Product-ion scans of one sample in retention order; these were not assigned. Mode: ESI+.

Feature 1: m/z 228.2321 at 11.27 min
99.989 14
116.029 10
128.070 16
130.160 8
154.025 13
168.114 17
170.044 24
172.092 12
175.089 16
182.129 20
187.178 13
193.118 22
210.067 100
211.158 79

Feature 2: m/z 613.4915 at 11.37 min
241.087 15
272.701 14
318.289 100
355.108 11
356.136 13
357.097 19
460.476 15
531.310 16
553.526 33
567.531 24
568.402 48
595.561 28
596.503 16
598.528 20

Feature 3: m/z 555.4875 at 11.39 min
278.263 12
426.344 5
503.461 5
520.512 25
521.483 35
537.550 8
538.525 100
539.521 12
555.480 51

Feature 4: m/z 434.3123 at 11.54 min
211.032 23
321.053 100
322.301 30
323.039 76
332.302 18
360.358 21
371.354 48
374.363 36
376.305 40
377.315 26
378.783 28
416.362 84
417.327 95
425.661 56

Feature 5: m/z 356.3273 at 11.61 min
149.048 16
237.172 14
241.085 15
256.121 17
258.324 12
266.991 15
269.149 15
296.268 26
300.184 15
311.311 16
318.217 30
328.264 19
338.268 100
339.219 27

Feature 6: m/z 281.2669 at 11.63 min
246.195 43
263.231 10
264.220 100

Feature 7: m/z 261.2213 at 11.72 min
121.043 4
135.069 9
147.046 5
149.048 10
161.107 7
163.099 16
173.101 6
177.107 9
233.189 7
243.189 100

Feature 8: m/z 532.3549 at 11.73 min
375.172 100
431.235 84
487.297 29
532.356 5

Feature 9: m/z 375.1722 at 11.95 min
263.047 27
319.109 100
375.172 99

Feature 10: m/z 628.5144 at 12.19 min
140.077 5
474.459 7
489.452 27
515.486 6
516.450 100
517.468 15

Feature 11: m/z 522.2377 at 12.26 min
320.271 24
337.241 32
348.138 11
364.449 11
437.414 12
449.273 28
459.417 16
462.316 11
464.469 19
477.445 17
483.886 16
504.501 100
505.447 31
513.956 17

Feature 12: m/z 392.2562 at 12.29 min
290.183 5
306.182 6
307.185 16
308.197 100
374.244 51
392.252 61

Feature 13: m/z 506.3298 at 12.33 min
128.954 32
164.921 23
171.787 6
186.914 11
294.118 6
323.298 6
375.171 10
376.175 42
377.178 64
377.711 8
432.241 32
433.241 100
479.406 7
489.305 63

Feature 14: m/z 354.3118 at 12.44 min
103.075 42
285.010 7
318.240 100

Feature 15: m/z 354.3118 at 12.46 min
103.109 21
175.137 17
233.018 26
267.076 6
271.098 4
318.252 100
319.277 4
336.344 23
337.326 11

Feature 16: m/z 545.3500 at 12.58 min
184.173 44
263.218 32
301.017 51
351.166 33
415.268 68
455.288 38
457.424 48
460.283 42
481.948 53
485.272 44
487.495 71
489.177 43
527.327 74
528.347 100

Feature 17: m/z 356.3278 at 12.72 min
91.942 7
149.060 16
150.064 8
233.117 12
234.121 30
248.895 8
250.976 7
282.136 8
298.333 6
300.966 5
310.188 9
318.240 100
320.244 9

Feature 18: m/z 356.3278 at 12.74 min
149.179 6
233.134 13
234.180 20
282.248 5
300.256 5
301.246 6
310.271 11
311.314 7
314.328 5
318.351 100
319.387 5
320.379 7
338.390 39
339.226 27

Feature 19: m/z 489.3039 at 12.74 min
140.144 5
263.047 6
264.050 7
265.052 6
319.110 13
320.113 41
321.116 37
375.172 9
376.176 64
377.179 100

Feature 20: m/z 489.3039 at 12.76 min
376.267 9
377.250 12
432.321 31
433.299 100

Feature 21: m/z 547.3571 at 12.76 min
92.944 29
135.904 30
164.921 43
224.194 30
238.032 29
246.020 30
315.165 32
366.440 31
375.171 100
399.430 38
431.235 68
458.420 33
504.900 31
547.361 58

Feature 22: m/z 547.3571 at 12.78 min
249.977 10
487.352 100
488.496 9
524.890 5
529.514 8
530.467 5

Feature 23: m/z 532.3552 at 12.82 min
375.172 47
376.176 100
431.235 24
432.238 95
488.302 40

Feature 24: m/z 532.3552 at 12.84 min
431.246 7
432.261 20
487.334 15
488.322 100

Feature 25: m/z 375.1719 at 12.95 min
263.047 26
319.110 99
375.173 100

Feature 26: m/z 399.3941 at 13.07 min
98.984 5
101.096 10
143.011 13
199.073 100
299.162 30

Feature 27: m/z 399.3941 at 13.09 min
199.058 15
200.189 26
299.178 100

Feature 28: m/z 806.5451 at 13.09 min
136.001 6
230.157 5
315.339 5
320.256 87
328.371 5
330.042 5
409.471 5
437.275 5
449.520 4
509.280 100
531.261 6
607.559 14
640.410 4
719.460 14

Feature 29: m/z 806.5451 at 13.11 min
320.274 100
509.372 52
606.845 4
607.743 11
788.480 4

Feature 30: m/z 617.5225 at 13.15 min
320.236 100
321.209 9
355.103 8
477.073 15
503.414 11
531.609 14
532.307 77
545.412 29
557.446 9
559.466 39
573.423 9
582.217 9
599.670 35
600.510 21

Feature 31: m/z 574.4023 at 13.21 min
375.215 37
389.260 21
479.294 28
486.539 19
487.485 72
490.706 50
500.137 20
511.449 36
514.595 26
517.940 21
534.489 21
539.505 27
556.557 100
557.488 84

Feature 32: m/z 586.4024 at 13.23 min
195.023 89
415.400 25
487.462 100
523.468 45
526.352 53
528.373 27
541.486 13
542.288 21
545.330 22
554.437 14
567.737 21
568.477 14
569.530 97
578.004 21

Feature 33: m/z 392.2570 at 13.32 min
306.182 20
307.185 57
308.187 100
374.245 14

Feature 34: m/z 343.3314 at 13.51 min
104.099 6
105.033 14
105.070 7
114.063 5
170.893 5
199.113 6
250.030 6
259.133 9
282.766 6
319.245 13
325.234 9
341.226 100

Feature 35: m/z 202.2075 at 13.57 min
88.070 24
118.112 45
129.015 75
130.159 14
146.152 14
156.191 26
160.180 100
185.174 10

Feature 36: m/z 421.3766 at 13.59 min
222.173 46
361.343 4
376.310 100
403.344 22
404.365 6

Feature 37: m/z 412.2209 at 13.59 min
313.152 20
355.151 100
356.158 77
369.215 4
412.221 72

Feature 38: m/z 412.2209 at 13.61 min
313.149 8
355.139 32
356.147 100
357.145 7
369.216 13
394.284 4

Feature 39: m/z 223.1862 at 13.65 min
111.131 5
123.117 12
125.080 6
139.052 6
147.177 8
149.062 24
161.157 8
165.211 12
167.160 24
177.156 15
195.158 55
205.109 100
206.113 9
207.075 29

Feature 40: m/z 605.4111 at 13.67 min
265.259 36
267.255 11
306.864 15
363.298 5
391.383 4
531.681 5
545.869 4
546.632 23
547.540 100
587.520 11
588.474 12

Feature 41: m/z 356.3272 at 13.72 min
147.988 64
223.086 78
234.122 100
315.693 71
318.247 83

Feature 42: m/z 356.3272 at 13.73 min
148.981 16
233.150 42
234.171 84
281.991 15
284.326 40
296.245 26
300.115 54
310.305 48
311.220 16
318.280 82
320.357 49
321.203 30
338.315 100
339.223 46

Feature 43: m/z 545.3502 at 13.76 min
163.020 12
373.867 13
399.685 12
421.117 13
433.359 13
443.204 24
461.138 20
469.385 18
485.451 12
492.354 12
501.307 19
513.368 19
527.431 100
528.320 54

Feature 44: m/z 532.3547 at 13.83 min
431.334 26
487.271 100
514.397 4
515.488 15

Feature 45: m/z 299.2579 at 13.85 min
199.050 25
239.100 6
243.132 6
264.280 8
271.174 4
281.205 16
282.176 100

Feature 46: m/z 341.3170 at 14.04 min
121.054 15
137.050 12
183.076 11
221.161 86
247.177 65
263.254 13
281.208 47
283.343 12
285.353 43
295.280 17
299.311 38
313.281 14
323.327 100
324.398 69

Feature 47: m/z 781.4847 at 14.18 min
320.000 19
390.328 100
435.278 19
442.348 18
453.514 27
517.667 17
529.236 19
668.598 19
683.591 77
696.365 30
721.172 22
722.607 27
737.202 20
764.711 87

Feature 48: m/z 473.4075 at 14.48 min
306.170 12
357.075 10
397.291 12
413.478 15
415.263 26
416.452 10
417.374 100
418.367 14
430.181 11
431.249 29
455.407 52
456.341 35
457.375 13
473.403 62

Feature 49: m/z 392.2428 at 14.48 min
306.182 18
307.185 51
308.187 100
374.245 4
392.245 73

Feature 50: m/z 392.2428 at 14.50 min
289.178 6
290.278 18
306.218 12
307.217 44
308.206 74
309.172 9
374.277 100

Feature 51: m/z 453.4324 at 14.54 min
209.126 5
226.189 55
227.174 100
228.128 58
312.329 12
369.348 5
371.275 10
393.309 14
425.834 5
435.295 47
436.358 10

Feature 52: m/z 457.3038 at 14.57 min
235.769 7
253.212 8
257.252 10
309.274 9
317.354 6
337.228 13
372.341 11
397.342 15
399.380 100
411.454 11
421.414 13
438.189 6
439.433 73
440.474 27

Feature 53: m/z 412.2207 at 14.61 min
257.090 4
313.153 20
355.151 100
356.158 78
369.215 4
412.221 72

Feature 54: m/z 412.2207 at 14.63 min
313.176 9
355.192 33
356.199 100
357.214 6
369.274 17

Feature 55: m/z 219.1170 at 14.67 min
91.028 100
91.989 4
135.159 13
141.101 54
145.063 10
149.069 15
163.105 13
173.200 5
177.183 13
178.035 9
191.103 10
201.162 44

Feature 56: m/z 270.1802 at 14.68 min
107.860 1
109.102 1
128.954 1
135.117 1
159.014 1
178.951 1
197.088 1
229.922 2
270.181 100

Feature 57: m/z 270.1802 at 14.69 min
111.125 7
123.050 10
207.171 18
215.240 6
217.198 14
225.187 11
226.253 7
228.268 6
229.133 6
234.274 20
235.261 27
242.249 17
252.170 100
253.250 58

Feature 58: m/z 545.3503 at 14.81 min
199.180 31
284.196 41
309.091 38
345.417 34
433.350 43
460.139 60
461.329 36
469.352 41
482.406 30
487.176 29
489.343 40
501.358 42
527.447 100
528.661 38

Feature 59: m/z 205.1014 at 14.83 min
59.036 11
107.098 14
123.158 30
135.020 100
136.025 16
149.111 67
163.127 55
163.993 16
177.137 17
187.195 80
198.192 23
200.067 11
201.030 12
202.158 31

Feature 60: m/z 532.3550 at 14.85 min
375.172 100
431.235 81
487.298 30
532.356 6

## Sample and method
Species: Homo sapiens
Acquired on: LTQ Orbitrap Velos
Run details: material: Calu-3 2B4 cells; time: 18 hours; method: lipidomics, positive mode; treatment: icMERS-CoV infection
Data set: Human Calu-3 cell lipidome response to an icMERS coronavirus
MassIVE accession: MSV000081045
